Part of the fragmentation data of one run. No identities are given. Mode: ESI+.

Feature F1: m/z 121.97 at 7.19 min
90.95:10; 99.95:11; 113.96:34; 115.94:7; 121.97:100; 122.10:16

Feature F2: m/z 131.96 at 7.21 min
86.10:11; 89.00:3; 89.97:3; 90.90:7; 97.51:4; 108.91:6; 113.96:8; 118.98:3; 121.97:100; 122.97:2; 123.88:2; 123.96:3; 124.10:2; 131.93:9; 131.96:23; 132.10:7

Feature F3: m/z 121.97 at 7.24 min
90.95:5; 92.94:5; 93.90:4; 99.95:4; 100.95:6; 113.94:6; 113.96:53; 115.94:5; 117.96:4; 121.84:6; 121.97:100; 122.07:5

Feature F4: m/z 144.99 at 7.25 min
103.96:2; 121.97:100; 122.97:2; 123.96:3; 131.96:48; 144.98:30

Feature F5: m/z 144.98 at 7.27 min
103.96:2; 121.97:100; 123.96:2; 131.96:51; 144.98:37

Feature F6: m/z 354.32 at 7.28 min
75.03:11; 99.07:10; 101.04:10; 107.05:8; 114.08:13; 116.06:10; 117.07:9; 129.09:8; 131.09:22; 137.14:9; 139.15:10; 163.15:9; 212.87:8; 274.97:8; 292.99:11; 293.11:11; 295.27:13; 295.90:10; 313.30:30; 331.30:100; 331.51:9; 331.82:11; 332.33:11; 338.33:9; 349.14:9; 351.15:14; 352.26:9; 354.33:53

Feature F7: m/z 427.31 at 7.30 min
135.05:5; 147.12:7; 153.01:7; 233.31:11; 254.06:5; 257.82:8; 272.09:9; 293.21:6; 324.32:10; 337.17:6; 365.10:7; 371.08:8; 371.17:7; 380.84:11; 385.05:8; 389.86:8; 425.28:10; 427.23:14; 427.31:100; 427.41:8

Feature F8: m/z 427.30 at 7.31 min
151.01:4; 205.93:6; 293.28:4; 326.99:3; 333.32:3; 336.33:6; 342.17:5; 360.86:4; 364.33:3; 367.17:3; 371.81:4; 381.27:3; 386.23:5; 386.76:3; 386.95:3; 388.19:4; 397.94:3; 403.12:3; 403.73:4; 423.39:4; 425.14:3; 425.21:4; 425.26:10; 427.22:3; 427.26:18; 427.30:100

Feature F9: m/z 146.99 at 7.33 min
82.94:2; 121.96:3; 123.96:100; 133.96:47; 146.98:27

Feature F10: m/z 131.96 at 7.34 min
86.10:17; 87.10:4; 108.92:5; 113.96:3; 114.97:5; 121.97:100; 126.93:9; 131.93:5; 131.96:36; 132.10:8

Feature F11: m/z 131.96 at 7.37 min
86.10:28; 121.97:100; 123.96:10; 131.93:5; 131.96:68

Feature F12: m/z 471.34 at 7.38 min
115.96:7; 156.89:4; 170.15:5; 181.07:6; 183.10:8; 230.95:7; 233.17:5; 238.11:5; 257.21:6; 275.52:6; 309.09:4; 309.22:5; 311.30:9; 314.98:5; 320.95:4; 349.15:5; 416.13:5; 425.83:4; 430.35:5; 451.83:7; 465.85:4; 469.21:5; 471.33:100

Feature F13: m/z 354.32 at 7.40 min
75.03:9; 76.99:7; 77.00:7; 86.04:11; 113.08:10; 114.08:10; 117.07:13; 139.15:10; 147.08:10; 149.10:7; 160.99:9; 201.17:11; 215.00:7; 225.20:10; 236.93:8; 243.22:16; 293.21:8; 305.92:12; 312.22:8; 313.29:52; 314.30:26; 331.30:100; 331.84:8; 332.30:33; 335.87:9; 349.31:17; 354.28:12; 354.32:49

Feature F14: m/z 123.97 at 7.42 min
90.94:7; 99.95:16; 100.94:4; 113.96:23; 115.95:5; 118.93:5; 121.97:7; 123.96:100; 124.06:8; 124.09:62

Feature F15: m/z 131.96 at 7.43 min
86.09:7; 90.90:13; 91.92:6; 121.97:100; 123.97:9; 131.93:5; 131.97:33; 132.10:10

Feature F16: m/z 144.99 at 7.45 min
121.97:100; 123.96:2; 131.96:41; 144.98:40

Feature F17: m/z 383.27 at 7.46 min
134.56:6; 220.08:5; 267.95:6; 295.97:6; 301.85:5; 336.32:5; 366.35:8; 381.32:4; 383.15:7; 383.21:5; 383.28:100; 383.33:19

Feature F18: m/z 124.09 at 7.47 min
95.12:4; 97.07:6; 98.95:12; 113.96:8; 123.96:100; 124.04:7; 124.09:71

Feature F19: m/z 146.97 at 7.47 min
121.96:3; 122.97:3; 123.96:100; 124.96:4; 131.96:3; 133.96:47; 146.98:36

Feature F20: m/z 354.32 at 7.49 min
75.02:8; 77.00:17; 95.02:14; 101.04:7; 102.04:7; 111.06:7; 113.96:7; 117.07:18; 129.08:20; 131.09:27; 136.08:8; 139.09:7; 145.09:8; 193.16:11; 251.27:7; 270.15:7; 295.28:10; 296.27:10; 299.27:7; 308.82:8; 313.29:30; 314.30:7; 331.30:100; 332.30:20; 333.31:7; 352.34:9; 354.29:9; 354.33:46

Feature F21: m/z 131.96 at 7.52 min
86.10:24; 87.68:2; 91.05:4; 121.93:4; 121.97:100; 122.97:6; 131.80:3; 131.96:36; 132.08:3; 132.10:5; 132.35:2

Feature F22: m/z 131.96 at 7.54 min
76.23:3; 85.09:3; 86.10:15; 88.01:3; 116.74:2; 121.97:100; 122.97:2; 123.96:3; 131.94:3; 131.96:31; 132.10:8

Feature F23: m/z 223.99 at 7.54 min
92.05:5; 113.94:9; 115.04:9; 137.95:6; 137.97:31; 138.97:15; 139.97:9; 141.94:12; 152.95:8; 155.98:14; 156.99:28; 159.95:12; 160.94:4; 165.97:8; 167.96:7; 169.96:12; 177.96:5; 179.13:5; 182.96:24; 183.96:5; 200.97:100; 209.01:8; 224.12:5

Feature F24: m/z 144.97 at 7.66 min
103.96:2; 121.97:100; 122.97:2; 123.97:3; 131.96:40; 144.98:37

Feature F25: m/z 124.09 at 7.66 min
123.96:63; 124.04:6; 124.09:100

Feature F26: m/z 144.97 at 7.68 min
121.97:100; 122.97:3; 123.96:2; 131.96:45; 144.98:34

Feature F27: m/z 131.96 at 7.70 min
86.10:19; 89.96:6; 90.90:5; 113.96:6; 116.97:6; 121.83:7; 121.88:4; 121.97:100; 122.19:5; 122.97:11; 131.96:39; 132.05:6; 132.10:5

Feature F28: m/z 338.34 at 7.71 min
81.07:6; 83.02:7; 95.08:7; 100.08:8; 114.09:22; 115.09:7; 121.10:9; 125.10:10; 135.12:8; 142.12:6; 168.15:6; 170.15:9; 185.94:6; 193.09:7; 198.20:9; 219.22:7; 241.81:6; 268.26:10; 272.88:7; 290.89:8; 294.32:6; 301.88:6; 303.31:10; 314.74:10; 321.31:12; 336.26:7; 336.74:6; 338.34:100

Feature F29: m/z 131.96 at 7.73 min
86.10:21; 89.06:9; 91.90:4; 103.95:7; 113.96:13; 120.53:7; 121.96:100; 131.96:44

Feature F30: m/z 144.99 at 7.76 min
121.97:100; 122.97:3; 131.96:40; 144.98:33

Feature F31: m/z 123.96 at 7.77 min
82.07:4; 95.07:7; 105.94:6; 121.97:7; 123.96:100; 124.04:10; 124.09:83

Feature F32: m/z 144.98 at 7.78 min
121.97:100; 122.97:3; 123.96:2; 131.96:48; 144.98:39

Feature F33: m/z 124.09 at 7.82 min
108.98:8; 123.96:59; 124.04:6; 124.09:100

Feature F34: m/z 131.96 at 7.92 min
86.10:11; 92.01:5; 97.51:6; 113.97:4; 121.97:100; 123.97:4; 131.96:21; 132.10:7

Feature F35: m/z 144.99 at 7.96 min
121.97:100; 123.96:3; 131.96:42; 144.98:43

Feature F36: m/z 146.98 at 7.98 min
105.95:3; 121.97:4; 122.97:5; 123.96:100; 131.96:4; 133.96:38; 146.98:40

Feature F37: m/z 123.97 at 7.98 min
108.96:3; 121.97:6; 123.96:56; 124.04:7; 124.06:4; 124.09:100

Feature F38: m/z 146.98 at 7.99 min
121.97:6; 122.97:6; 123.96:100; 133.96:43; 146.98:45

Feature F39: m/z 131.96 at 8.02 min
86.10:10; 98.01:3; 100.51:3; 108.92:2; 111.02:3; 121.97:100; 122.41:3; 122.97:2; 123.92:2; 131.93:3; 131.96:48; 132.10:2

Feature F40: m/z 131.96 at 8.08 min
86.10:11; 89.93:3; 99.52:4; 121.97:100; 123.96:3; 129.07:3; 131.96:32; 132.10:2

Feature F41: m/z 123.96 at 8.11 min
105.96:3; 121.97:3; 123.96:82; 124.04:2; 124.09:100

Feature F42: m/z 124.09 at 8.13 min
121.98:8; 123.96:92; 124.04:11; 124.09:100

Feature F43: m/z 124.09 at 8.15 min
84.04:5; 92.93:5; 120.30:5; 121.97:4; 123.96:55; 124.09:100

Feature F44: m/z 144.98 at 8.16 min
121.97:100; 123.96:2; 131.96:42; 144.98:31

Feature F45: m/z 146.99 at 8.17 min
121.97:3; 122.97:2; 123.96:100; 133.96:40; 146.98:37

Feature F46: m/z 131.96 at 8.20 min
86.10:12; 87.10:3; 88.08:2; 99.51:3; 107.95:3; 109.51:4; 121.97:100; 122.04:2; 122.97:3; 123.96:6; 131.96:35; 132.10:9; 132.13:3

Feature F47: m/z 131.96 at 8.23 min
86.10:15; 108.95:2; 109.95:3; 121.96:100; 123.97:11; 128.96:3; 131.96:44; 132.10:9

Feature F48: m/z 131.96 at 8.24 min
86.10:16; 93.00:2; 97.01:3; 101.01:2; 103.95:5; 107.95:2; 115.05:2; 120.02:3; 120.96:3; 121.94:4; 121.97:100; 131.96:28; 132.10:6

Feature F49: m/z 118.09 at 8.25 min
117.96:16; 118.09:100

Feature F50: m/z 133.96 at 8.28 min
89.06:10; 110.95:8; 121.97:16; 123.96:100; 128.98:10; 131.97:11; 133.93:5; 133.96:22; 134.07:45

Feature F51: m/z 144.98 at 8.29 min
121.97:100; 123.96:2; 131.96:38; 144.98:37

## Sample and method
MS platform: maXis
Study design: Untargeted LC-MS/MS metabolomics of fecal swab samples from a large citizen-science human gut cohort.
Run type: blank
Data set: AmericanGut3K dataset
Tags: Fecal
MassIVE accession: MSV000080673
